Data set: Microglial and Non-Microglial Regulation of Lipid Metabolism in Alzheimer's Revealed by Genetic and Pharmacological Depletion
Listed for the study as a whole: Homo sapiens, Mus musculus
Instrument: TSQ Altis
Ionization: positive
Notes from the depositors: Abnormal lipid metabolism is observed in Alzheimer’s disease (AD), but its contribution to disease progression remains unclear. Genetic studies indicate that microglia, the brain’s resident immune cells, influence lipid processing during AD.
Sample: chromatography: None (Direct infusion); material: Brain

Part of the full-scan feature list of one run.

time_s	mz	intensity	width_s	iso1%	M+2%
343	640.3	3.9e5	6	-	-
343	753.9	4.8e5	6	-	-
344	780.4	5.1e5	11	-	-
344	622.3	5.0e5	5	-	-
344	623.3	4.5e5	11	-	-
344	621.4	4.3e5	13	-	-
344	728.1	3.0e5	7	-	-
344	760.2	2.8e5	6	-	-
345	611.4	4.3e5	6	-	-
345	804.7	3.6e5	11	-	-
345	859.2	3.3e5	5	-	-
346	918.8	2.9e5	15	-	-
346	714.3	2.8e5	70	-	-
347	785.8	3.7e5	18	-	-
347	621.1	4.8e5	18	-	-
347	673.4	4.2e5	4	-	-
347	620.2	3.4e5	12	-	-
347	699.3	3.2e5	48	-	-
347	952.5	2.7e5	16	-	-
348	956.7	3.0e5	3	-	-
349	707.4	3.4e5	42	-	-
349	635.4	3.0e5	4	-	-
349	667.3	2.8e5	13	-	-
350	631.5	5.6e5	9	-	-
350	706.4	4.5e5	18	-	-
350	948.8	4.4e5	5	-	-
350	705.5	3.8e5	11	-	-
351	938.6	4.3e5	4	-	-
351	659.3	3.2e5	6	-	-
351	657.0	3.1e5	18	-	-
351	861.3	3.0e5	9	-	-
352	684.4	3.4e5	26	-	-
352	633.7	2.8e5	13	-	-
352	830.6	7.4e5	3	-	-
352	829.6	7.0e5	5	-	-
352	649.5	3.8e5	5	-	-
352	753.2	3.8e5	12	-	-
352	713.4	3.2e5	13	-	-
352	686.3	3.2e5	24	-	-
353	847.4	4.3e5	6	-	-
